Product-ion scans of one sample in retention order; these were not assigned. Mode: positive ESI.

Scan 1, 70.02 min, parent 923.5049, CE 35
725.169 (I=100), 423.255 (I=98), 581.343 (I=88), 567.050 (I=68), 582.380 (I=27), 726.336 (I=26), 405.372 (I=25), 743.081 (I=25), 424.406 (I=24), 599.321 (I=15), 566.408 (I=12), 568.183 (I=9), 549.442 (I=8), 548.724 (I=6), 585.361 (I=6), 441.443 (I=5), 365.441 (I=4), 584.709 (I=4), 600.193 (I=4), 904.801 (I=4), 761.180 (I=3), 744.039 (I=3), 295.089 (I=2), 442.347 (I=2), 586.276 (I=2), 378.135 (I=2), 452.763 (I=1), 347.373 (I=1), 509.253 (I=1), 761.870 (I=1), 403.230 (I=1), 906.076 (I=1)

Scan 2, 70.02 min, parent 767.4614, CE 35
483.520 (I=100), 747.111 (I=50)

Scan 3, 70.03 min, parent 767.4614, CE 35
488.709 (I=100), 571.693 (I=81), 767.470 (I=67)

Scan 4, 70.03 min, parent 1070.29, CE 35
567.142 (I=100), 423.410 (I=76), 864.411 (I=47), 581.457 (I=43), 742.854 (I=42), 923.402 (I=38), 724.918 (I=28), 584.562 (I=18), 377.964 (I=14), 578.166 (I=12), 1032.629 (I=9), 362.953 (I=9), 326.369 (I=5), 421.180 (I=4)

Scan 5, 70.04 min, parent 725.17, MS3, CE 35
270.017 (I=100), 345.343 (I=47), 581.678 (I=44), 438.890 (I=44)

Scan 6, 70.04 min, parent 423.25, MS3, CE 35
365.314 (I=100), 201.184 (I=71), 313.454 (I=40), 203.382 (I=36), 395.539 (I=32), 297.273 (I=31), 229.272 (I=31), 217.013 (I=28), 405.394 (I=28), 257.495 (I=27), 189.099 (I=25), 293.259 (I=23), 283.332 (I=22), 231.232 (I=21), 227.006 (I=21), 219.138 (I=19), 133.180 (I=16), 255.280 (I=15), 271.272 (I=14), 214.997 (I=14), 269.536 (I=14), 367.649 (I=14), 260.985 (I=13), 241.350 (I=13), 267.542 (I=13), 242.870 (I=12), 177.264 (I=12), 348.979 (I=10), 213.234 (I=10), 158.987 (I=9), 147.096 (I=8), 173.397 (I=7), 259.219 (I=7), 171.255 (I=7), 273.287 (I=6), 309.322 (I=6)

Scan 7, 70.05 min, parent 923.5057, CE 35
423.422 (I=100), 772.372 (I=28), 742.744 (I=22), 548.896 (I=19), 725.116 (I=18), 567.214 (I=16), 267.308 (I=12), 580.855 (I=12), 581.667 (I=10), 599.465 (I=10), 441.164 (I=8)

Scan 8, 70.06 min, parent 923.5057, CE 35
725.180 (I=100), 423.309 (I=84), 581.317 (I=66), 567.164 (I=62), 743.086 (I=25), 599.343 (I=21), 405.301 (I=19), 585.027 (I=9), 441.323 (I=6), 566.460 (I=5), 742.398 (I=5), 549.107 (I=5), 726.159 (I=4), 365.396 (I=4), 760.610 (I=2), 582.479 (I=2), 761.252 (I=2), 617.152 (I=2), 395.430 (I=1)

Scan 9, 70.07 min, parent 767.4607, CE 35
627.539 (I=100), 308.556 (I=30), 442.786 (I=23), 659.504 (I=15)

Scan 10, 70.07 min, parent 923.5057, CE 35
569.234 (I=100), 866.892 (I=86), 583.483 (I=80), 581.561 (I=53), 847.664 (I=50), 425.366 (I=37), 567.577 (I=34), 551.322 (I=34), 582.579 (I=33), 726.802 (I=27), 405.423 (I=24), 580.393 (I=23), 376.074 (I=22), 744.634 (I=22), 401.307 (I=17), 745.581 (I=14)

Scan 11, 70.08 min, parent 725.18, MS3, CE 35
574.071 (I=100), 367.324 (I=63), 693.960 (I=49), 612.780 (I=46)

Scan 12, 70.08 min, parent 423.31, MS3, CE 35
405.462 (I=100), 201.278 (I=58), 159.075 (I=40), 243.358 (I=28), 145.144 (I=23), 295.395 (I=21), 191.054 (I=20), 217.209 (I=12), 269.380 (I=12), 176.978 (I=11), 231.060 (I=11), 229.448 (I=9), 245.499 (I=9), 189.130 (I=9), 353.024 (I=9), 174.933 (I=9), 132.935 (I=7), 224.965 (I=7), 381.083 (I=6), 329.051 (I=6), 203.003 (I=6), 253.427 (I=6), 297.134 (I=6), 227.297 (I=5)

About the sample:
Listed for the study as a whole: food metagenome, blank sample
Instrument: LTQ-FT (Thermo Fisher Scientific)
Run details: food: Tofu; organism: food metagenome
Title: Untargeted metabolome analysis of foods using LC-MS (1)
